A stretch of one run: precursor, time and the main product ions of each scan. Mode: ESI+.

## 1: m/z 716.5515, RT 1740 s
716.543=100
703.496=84
569.402=70
517.326=33
443.265=27
291.229=19
627.450=19
335.255=19
121.066=18
357.145=16

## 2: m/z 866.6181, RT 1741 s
658.479=100
274.214=88
357.165=58
465.150=53
716.517=53
659.476=52
133.095=49
373.103=47
478.227=47
790.572=47

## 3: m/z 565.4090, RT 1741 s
285.277=100
298.347=90
133.088=67
357.140=63
353.217=51
563.346=41
441.258=37
309.188=36
329.305=25
117.079=25

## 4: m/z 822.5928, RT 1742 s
822.582=100
423.316=18
672.466=8
105.076=8
523.459=8
261.231=6
292.252=6
291.224=6
806.544=6
807.580=6

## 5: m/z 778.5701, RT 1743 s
778.560=100
569.402=16
761.542=12
261.212=11
291.223=10
762.537=7
423.313=5
570.402=5
763.557=5
685.484=5

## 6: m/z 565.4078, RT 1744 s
133.086=100
329.300=75
285.277=72
309.188=71
357.143=67
353.218=57
265.167=44
117.088=40
547.330=35
327.196=31

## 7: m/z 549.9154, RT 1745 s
117.088=100
119.083=97
291.209=38
465.336=31
349.259=28
115.073=28
407.305=26
175.133=25
425.313=19
367.265=19

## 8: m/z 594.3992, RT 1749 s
594.401=100
507.291=7
508.294=5
592.572=2
333.252=2
125.058=2
295.172=2
331.182=2
461.296=1
479.402=1

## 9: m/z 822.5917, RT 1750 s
822.588=100
423.307=22
614.425=16
806.568=16
613.436=14
807.567=12
615.426=10
292.226=9
323.182=7
523.470=7

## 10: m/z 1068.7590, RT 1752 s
1068.762=100
357.141=7
1052.725=7
423.303=7
1051.731=7
757.450=6
726.480=5
133.090=5
709.276=5
101.051=5

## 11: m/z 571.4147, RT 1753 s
371.225=100
291.227=67
331.256=51
121.061=48
311.169=40
355.213=39
437.334=35
299.266=34
528.372=34
341.343=31

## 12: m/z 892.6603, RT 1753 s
520.185=100
389.224=96
297.277=94
270.156=87
133.084=83
662.484=74
879.418=74
341.236=72
398.294=72
523.301=72

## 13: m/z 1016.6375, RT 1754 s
1016.647=100
133.079=11
291.222=11
647.342=7
373.120=6
460.362=5
292.252=5
690.349=5
115.069=5
371.231=5

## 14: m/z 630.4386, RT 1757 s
615.443=100
355.209=92
481.348=84
335.256=44
539.388=41
616.447=34
291.231=31
305.247=28
482.353=25
121.063=24

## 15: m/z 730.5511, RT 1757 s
517.281=100
103.036=41
728.590=38
518.278=21
717.513=19
525.370=16
423.332=15
443.259=12
124.997=11
714.518=10

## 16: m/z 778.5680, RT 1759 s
778.561=100
569.400=19
762.539=10
761.531=10
291.228=10
570.406=5
627.447=4
121.063=3
133.086=3
763.534=3

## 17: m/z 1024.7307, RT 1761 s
1024.732=100
357.155=11
715.571=9
304.066=8
694.314=8
372.236=7
714.549=6
1007.695=6
373.119=6
595.275=6

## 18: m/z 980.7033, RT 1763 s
980.706=100
964.667=20
133.085=12
357.141=11
596.307=8
423.298=8
963.695=6
134.082=6
491.385=6
581.482=6

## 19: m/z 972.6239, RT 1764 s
117.068=100
133.091=64
357.154=61
91.047=46
307.253=46
120.961=42
577.449=42
343.157=40
388.293=39
567.126=37

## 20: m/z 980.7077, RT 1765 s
357.140=100
964.670=90
133.091=44
597.314=39
411.347=38
355.055=36
963.688=33
585.242=30
965.683=30
520.181=29

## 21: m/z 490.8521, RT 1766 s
357.149=100
489.311=74
471.332=32
279.220=24
421.352=23
136.109=19
270.231=19
99.040=19
400.199=18
93.061=18

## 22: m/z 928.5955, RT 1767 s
336.069=100
419.215=91
552.918=89
529.441=84
547.379=82
338.103=81
915.598=75
398.379=74
813.483=72
682.564=70

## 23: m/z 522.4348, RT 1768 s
145.122=100
288.082=82
520.180=46
270.067=34
404.128=20
289.068=14
300.079=14
344.078=10
330.137=8
325.211=7

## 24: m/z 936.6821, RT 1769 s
759.460=100
357.147=63
775.561=63
97.099=61
108.081=61
123.073=58
477.128=57
493.500=57
560.013=53
330.228=51

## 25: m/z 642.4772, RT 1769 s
429.231=100
642.475=87
103.039=33
639.446=20
430.230=19
349.274=11
625.446=10
629.460=10
311.178=9
640.439=9

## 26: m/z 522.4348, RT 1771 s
145.123=100
288.081=56
520.177=33
270.074=27
344.066=17
330.138=11
404.130=10
146.131=10
289.090=9
289.228=5

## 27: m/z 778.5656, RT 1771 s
778.562=100
569.402=20
570.404=12
761.538=11
762.534=8
291.229=8
335.252=6
443.261=5
121.063=5
627.445=4

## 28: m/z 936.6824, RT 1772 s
113.054=100
921.632=92
922.671=71
920.644=65
248.116=56
114.059=54
413.353=52
112.140=49
105.059=48
295.211=48

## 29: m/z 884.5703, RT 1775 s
164.075=100
292.239=73
615.396=68
316.177=66
271.286=64
115.058=61
263.178=61
284.199=61
491.317=61
372.833=59

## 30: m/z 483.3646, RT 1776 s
481.547=100
480.550=93
283.179=17
121.064=7
291.230=6
133.100=4
469.355=4
481.369=4
91.050=4
444.308=3

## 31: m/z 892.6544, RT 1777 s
877.617=100
270.032=95
878.670=85
876.641=72
101.058=59
309.187=48
480.363=47
860.477=44
133.084=42
353.227=42

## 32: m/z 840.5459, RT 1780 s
840.542=100
163.074=17
121.061=15
824.560=12
91.048=11
119.076=10
434.387=10
680.613=8
430.272=8
279.706=7

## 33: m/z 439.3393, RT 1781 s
437.309=100
291.230=80
305.242=48
357.137=42
93.063=30
353.261=30
261.215=26
305.353=23
113.056=21
287.236=21

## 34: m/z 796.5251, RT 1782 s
796.519=100
391.197=14
407.350=10
409.319=10
427.261=10
409.214=8
411.360=8
117.081=8
308.231=7
288.141=7

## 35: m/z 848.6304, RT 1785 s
848.624=100
832.602=62
833.600=44
133.087=22
834.583=10
330.302=9
285.275=8
831.601=8
117.086=8
438.293=7

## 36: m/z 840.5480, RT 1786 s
840.542=100
91.052=14
291.228=11
163.081=9
133.080=8
824.511=6
109.071=6
825.492=5
121.063=4
118.070=4

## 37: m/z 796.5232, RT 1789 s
796.518=100
163.072=6
91.051=6
291.233=5
391.200=5
121.061=3
295.143=2
780.490=2
251.039=2
292.242=1

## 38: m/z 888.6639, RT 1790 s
115.070=100
873.644=72
309.286=58
285.245=56
490.360=55
331.227=46
332.246=45
401.775=45
426.163=44
461.294=43

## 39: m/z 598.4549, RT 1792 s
103.035=100
598.450=95
581.422=84
285.276=43
385.201=42
305.249=41
311.184=39
585.425=29
329.302=26
451.338=19

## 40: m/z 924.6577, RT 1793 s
357.146=100
371.092=74
522.117=62
291.247=61
301.261=57
710.365=51
415.320=49
341.298=45
535.367=43
95.080=41

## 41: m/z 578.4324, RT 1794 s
478.139=100
360.136=52
479.146=50
403.181=44
396.221=44
117.088=40
296.101=39
447.151=29
487.284=28
262.190=26

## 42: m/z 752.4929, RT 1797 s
752.491=100
163.074=6
91.050=3
291.229=2
735.459=2
121.064=2
295.149=2
335.256=2
117.069=1
119.082=1

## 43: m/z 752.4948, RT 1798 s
752.492=100
163.076=8
91.048=3
117.068=3
291.228=2
121.065=2
735.456=2
295.150=2
164.074=2
736.473=1

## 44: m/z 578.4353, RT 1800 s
117.090=100
291.213=81
349.263=43
407.307=41
115.069=33
576.449=28
465.339=26
367.275=23
105.065=20
563.370=20

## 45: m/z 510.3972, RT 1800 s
103.035=100
493.373=53
285.274=43
297.153=39
508.558=26
447.364=24
508.350=23
279.144=21
282.280=20
510.391=20

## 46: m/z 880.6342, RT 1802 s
865.604=100
846.616=98
614.442=92
866.538=90
829.528=88
161.098=82
292.225=82
293.218=82
456.270=80
307.165=78

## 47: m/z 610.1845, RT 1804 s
355.069=100
356.069=36
610.183=24
357.068=22
299.061=16
167.055=11
285.009=11
281.050=10
415.035=10
149.044=8

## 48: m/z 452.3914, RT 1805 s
301.270=100
435.363=46
359.310=34
436.373=23
450.306=14
302.279=13
273.037=11
317.287=10
131.067=10
305.247=10

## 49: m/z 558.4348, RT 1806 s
305.243=100
541.414=77
558.427=68
556.562=65
349.271=48
267.155=40
555.560=29
325.200=26
261.222=25
291.234=25

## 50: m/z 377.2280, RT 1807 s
156.132=100
343.276=41
157.170=34
266.253=31
301.234=19
119.064=17
341.261=17
147.057=17
303.311=15
118.072=14

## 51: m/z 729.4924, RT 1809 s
729.491=100
147.091=10
455.279=5
591.521=3
119.087=2
727.588=2
531.327=2
711.551=2
123.118=2
289.240=2

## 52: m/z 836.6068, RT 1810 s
836.604=100
569.400=33
821.603=16
570.397=16
820.585=15
335.261=13
291.223=12
628.455=9
305.240=8
109.130=8

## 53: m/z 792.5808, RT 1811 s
792.574=100
775.564=11
583.406=9
121.061=8
776.562=7
584.415=7
261.229=5
525.373=5
777.565=4
279.164=4

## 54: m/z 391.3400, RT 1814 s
269.246=100
156.167=97
357.078=86
122.051=81
137.092=76
251.042=73
355.294=63
373.273=63
377.311=61
379.271=56

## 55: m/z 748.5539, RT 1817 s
748.549=100
539.393=21
731.524=18
615.411=13
481.354=12
746.542=9
261.230=8
732.534=8
121.064=6
305.245=6

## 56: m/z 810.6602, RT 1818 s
289.232=100
433.352=28
465.328=20
506.406=20
423.309=20
794.630=19
290.242=18
395.363=17
347.242=15
175.132=14

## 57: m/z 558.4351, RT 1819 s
291.230=100
541.403=95
349.272=89
305.247=77
555.548=74
556.553=41
261.218=36
325.203=35
558.438=33
121.063=26

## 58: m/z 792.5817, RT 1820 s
792.576=100
525.378=17
776.545=10
526.374=8
583.416=8
291.225=8
584.422=7
775.558=6
399.245=6
121.074=5

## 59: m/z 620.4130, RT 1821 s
620.412=100
91.048=13
163.074=11
291.232=8
477.243=7
603.398=5
335.260=4
295.153=4
455.335=3
119.085=3

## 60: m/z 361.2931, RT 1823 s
107.072=100
311.285=61
327.273=58
359.302=56
101.081=54
74.044=49
343.270=48
115.055=45
269.228=43
321.348=42

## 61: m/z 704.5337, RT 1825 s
565.518=100
355.211=39
495.362=38
566.527=29
688.496=21
687.510=19
349.265=17
702.488=17
261.218=13
291.223=12

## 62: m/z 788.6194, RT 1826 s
788.608=100
525.370=62
583.421=25
775.558=25
399.239=19
291.232=18
412.238=9
305.247=8
525.513=8
121.067=8

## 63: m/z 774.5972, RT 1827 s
133.079=100
561.333=92
292.710=69
277.714=65
130.039=56
543.353=52
761.535=47
739.466=46
291.248=46
442.262=39

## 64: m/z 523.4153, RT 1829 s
520.574=100
521.582=71
521.171=40
521.361=35
327.191=15
289.102=11
283.255=10
133.090=9
119.089=9
509.419=8

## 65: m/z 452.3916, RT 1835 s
435.365=100
436.370=21
133.083=20
285.277=10
391.340=7
329.299=7
437.375=5
286.278=3
239.148=2
177.117=2

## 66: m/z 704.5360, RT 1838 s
687.493=100
495.364=98
355.209=70
688.503=67
565.513=63
311.182=55
496.365=48
437.328=48
261.217=39
349.267=39

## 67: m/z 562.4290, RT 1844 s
109.100=100
401.287=65
127.109=32
383.273=16
402.291=15
110.103=12
97.024=5
292.231=4
384.282=3
128.115=2

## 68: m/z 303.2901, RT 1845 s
107.070=100
105.063=34
104.040=17
260.141=16
124.007=11
285.167=8
285.286=6

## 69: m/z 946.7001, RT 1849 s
474.315=100
362.186=70
115.071=55
363.192=51
475.316=49
418.245=44
357.173=42
408.297=36
331.274=31
271.200=29

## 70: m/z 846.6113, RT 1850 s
283.262=100
830.591=58
284.264=50
846.608=32
285.262=30
358.760=21
336.755=18
292.724=13
277.143=13
432.799=12

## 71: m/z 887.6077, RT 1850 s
418.168=100
133.084=70
283.267=36
456.480=30
328.320=28
419.175=28
347.719=27
417.299=27
298.170=26
399.275=25

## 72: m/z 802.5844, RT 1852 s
283.261=100
802.578=54
284.266=23
786.555=13
785.563=10
787.545=7
285.272=5
353.200=3
117.085=3
557.422=3

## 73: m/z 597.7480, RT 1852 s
547.447=100
109.101=72
579.467=65
95.080=55
313.306=49
283.260=44
133.084=41
548.429=40
309.184=39
357.318=38

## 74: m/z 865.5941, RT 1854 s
295.692=100
296.188=95
635.387=85
508.436=56
544.374=56
311.303=55
328.194=51
450.955=50
357.348=48
331.178=46

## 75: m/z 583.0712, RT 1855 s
371.225=100
133.085=99
313.308=74
353.213=73
117.086=68
581.347=60
377.207=44
581.525=43
113.056=38
309.201=36

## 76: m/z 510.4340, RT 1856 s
508.577=100
301.269=5
305.240=3
508.404=2
284.321=2
270.316=2
302.270=2
359.317=2
299.345=1
493.418=1

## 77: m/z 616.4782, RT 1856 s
357.066=100
358.068=78
359.062=55
614.176=45
356.069=24
599.448=16
301.062=16
300.062=15
616.475=13
325.209=13

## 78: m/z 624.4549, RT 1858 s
132.062=100
621.431=65
622.439=55
229.117=48
624.447=47
283.258=37
493.403=28
494.395=22
127.103=16
285.285=15

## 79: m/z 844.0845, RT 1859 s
836.559=100
844.088=77
133.083=74
319.777=72
311.297=62
313.314=58
358.337=54
423.322=50
313.172=43
323.217=41

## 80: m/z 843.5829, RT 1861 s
133.084=100
843.579=83
835.565=80
836.079=72
313.305=69
295.682=65
265.151=53
117.093=52
812.526=51
274.175=51

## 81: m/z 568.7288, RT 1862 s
566.616=100
133.083=28
371.221=25
313.304=14
298.343=10
565.620=9
353.220=9
117.090=8
547.341=7
397.260=7

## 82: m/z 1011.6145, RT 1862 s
582.291=100
583.291=48
1011.611=35
120.079=20
318.145=15
417.210=13
300.125=12
389.211=9
584.297=9
418.208=8

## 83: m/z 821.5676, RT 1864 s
813.551=100
133.085=81
821.559=76
813.050=38
134.093=35
397.241=33
357.344=27
117.087=26
313.319=26
309.196=24

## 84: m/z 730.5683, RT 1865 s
730.564=100
728.586=5
301.284=5
727.462=5
306.745=4
130.036=4
591.525=4
548.340=4
291.737=4
133.077=3

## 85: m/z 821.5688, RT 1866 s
821.561=100
813.550=39
133.084=30
814.060=25
117.086=19
313.310=13
364.289=12
310.184=11
385.788=11
357.344=10

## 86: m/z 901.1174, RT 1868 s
503.190=100
133.079=97
823.036=95
336.742=83
379.263=83
360.243=82
481.260=82
281.174=80
284.012=77
331.280=77

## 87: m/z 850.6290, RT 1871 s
527.384=100
850.633=96
291.233=82
371.094=59
526.358=59
177.135=55
351.237=53
262.216=52
511.328=52
133.100=49

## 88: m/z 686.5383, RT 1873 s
686.536=100
301.270=3
523.478=2
539.407=2
109.102=2
669.516=1
357.143=1
293.210=1
95.080=1
524.463=1

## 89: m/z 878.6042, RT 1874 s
799.572=100
423.295=67
556.875=66
591.469=58
455.697=55
323.753=51
640.226=51
398.261=50
483.482=48
652.931=48

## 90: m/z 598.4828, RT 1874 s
598.483=100
285.276=55
581.462=42
547.446=38
563.449=34
109.097=32
107.085=30
105.069=29
479.382=25
119.083=24

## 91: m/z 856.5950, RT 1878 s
339.343=100
111.110=96
95.080=88
849.082=80
337.247=74
109.092=73
840.583=71
459.272=70
301.228=68
341.240=67

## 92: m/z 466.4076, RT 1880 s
315.286=100
449.387=22
311.253=21
131.102=18
451.365=17
429.299=14
450.372=13
331.232=12
373.335=11
316.297=11

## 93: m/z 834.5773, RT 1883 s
133.087=100
111.116=95
383.343=81
827.066=81
826.046=68
109.099=58
826.547=57
113.059=56
339.323=52
115.071=48

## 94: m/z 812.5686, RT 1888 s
812.569=100
804.544=60
133.084=46
109.099=23
383.350=23
309.200=22
339.323=20
117.088=17
804.030=16
505.328=14

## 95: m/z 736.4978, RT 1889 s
734.015=100
133.083=52
734.515=46
725.497=38
736.492=37
733.515=36
313.309=16
724.996=16
117.090=16
726.002=15

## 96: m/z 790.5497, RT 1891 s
790.546=100
339.320=27
782.035=23
783.037=19
309.188=18
782.551=16
117.089=14
109.101=12
133.081=12
383.339=11

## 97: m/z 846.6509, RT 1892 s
846.639=100
525.367=55
335.749=48
367.248=46
298.214=40
283.269=35
271.237=31
293.685=31
448.375=30
289.233=30

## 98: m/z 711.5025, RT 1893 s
711.500=100
133.085=79
702.984=49
703.488=38
313.308=31
357.334=27
117.090=24
703.991=23
341.772=17
353.216=15

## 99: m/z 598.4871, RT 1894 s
598.486=100
301.271=11
411.357=9
302.274=3
491.390=2
257.248=2
412.357=2
117.086=2
345.299=2
323.207=2

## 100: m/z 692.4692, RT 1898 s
133.084=100
689.988=87
313.305=60
692.467=46
681.473=45
690.491=44
117.089=37
357.332=32
689.491=31
681.973=27

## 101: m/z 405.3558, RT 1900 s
299.271=100
263.235=72
295.236=54
121.098=39
131.088=38
372.152=38
117.063=37
329.283=35
342.271=28
403.431=27

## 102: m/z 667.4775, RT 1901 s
133.085=100
313.307=64
667.474=59
658.960=44
357.332=43
659.461=31
117.090=30
265.161=25
309.188=25
353.216=24

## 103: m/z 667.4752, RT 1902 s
133.084=100
313.309=44
667.473=43
658.959=36
357.335=32
117.088=28
659.463=21
546.839=16
341.774=16
659.960=16

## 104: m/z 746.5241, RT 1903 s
746.522=100
133.084=37
738.005=35
738.508=33
339.324=16
739.006=16
117.090=13
295.687=11
383.348=11
309.190=9

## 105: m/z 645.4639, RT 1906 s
313.308=100
133.084=87
357.333=68
353.214=39
645.466=36
309.186=34
636.952=34
637.452=32
117.090=31
319.761=30

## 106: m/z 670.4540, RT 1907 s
133.085=100
313.305=55
667.976=46
659.464=39
357.331=36
117.088=29
668.483=25
668.612=23
658.956=21
314.315=18

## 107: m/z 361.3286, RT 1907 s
347.305=100
315.291=51
120.074=47
343.223=40
95.089=38
319.127=32
91.051=29
109.094=29
341.296=28
149.106=26

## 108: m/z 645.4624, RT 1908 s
133.084=100
313.308=42
357.333=29
636.949=27
645.463=27
309.188=26
117.091=24
637.447=23
353.216=21
265.163=16

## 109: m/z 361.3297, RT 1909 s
347.319=100
318.146=51
285.286=41
89.055=40
105.066=37
131.114=36
359.160=36
106.069=34
91.053=32
95.083=32

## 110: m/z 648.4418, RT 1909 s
133.084=100
117.088=32
313.307=30
637.448=22
357.335=22
648.443=19
645.963=18
265.161=14
353.218=14
309.189=14

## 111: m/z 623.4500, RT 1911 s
133.084=100
313.307=57
357.335=53
117.090=34
309.189=31
353.211=27
265.166=27
397.239=26
614.931=21
283.172=19

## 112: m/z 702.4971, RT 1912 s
702.497=100
133.084=79
693.982=59
694.481=42
339.323=36
383.352=29
295.687=24
694.982=23
111.116=21
568.850=20

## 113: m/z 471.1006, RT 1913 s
471.102=100
116.046=7
469.349=5
105.065=4
286.052=4
172.108=3
307.264=2
387.082=2
444.413=2
288.096=2

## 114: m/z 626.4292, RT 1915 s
133.084=100
313.307=32
357.333=27
117.088=26
265.163=13
615.430=12
309.187=11
353.212=10
355.067=10
371.098=9

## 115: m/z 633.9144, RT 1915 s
117.088=100
291.211=61
349.252=57
407.298=57
313.304=42
373.098=32
629.296=26
262.140=25
523.381=24
353.211=23

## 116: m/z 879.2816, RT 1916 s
473.101=100
471.101=38
474.105=24
472.102=24
116.050=8
475.096=7
128.140=2
172.112=1
289.034=1
472.872=1

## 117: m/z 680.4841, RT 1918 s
133.084=100
671.965=44
672.470=42
339.323=36
383.346=33
353.217=33
117.089=29
109.100=27
97.097=27
111.115=25

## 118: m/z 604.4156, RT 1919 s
133.084=100
313.307=36
117.090=30
309.190=21
353.221=20
357.335=19
314.309=15
265.162=15
111.115=14
377.210=13

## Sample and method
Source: Bacteria (unidentified marine isolate)
Acquired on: micrOTOF-Q II
Study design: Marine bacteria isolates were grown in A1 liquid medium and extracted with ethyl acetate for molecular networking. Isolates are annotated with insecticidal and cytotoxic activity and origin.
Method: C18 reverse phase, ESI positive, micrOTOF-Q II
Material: bacterial culture extract
Medium: A1 liquid medium
Extract: ethyl acetate
Insecticidal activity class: C
Title: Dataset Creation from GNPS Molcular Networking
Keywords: Marine, Bacteria
Repository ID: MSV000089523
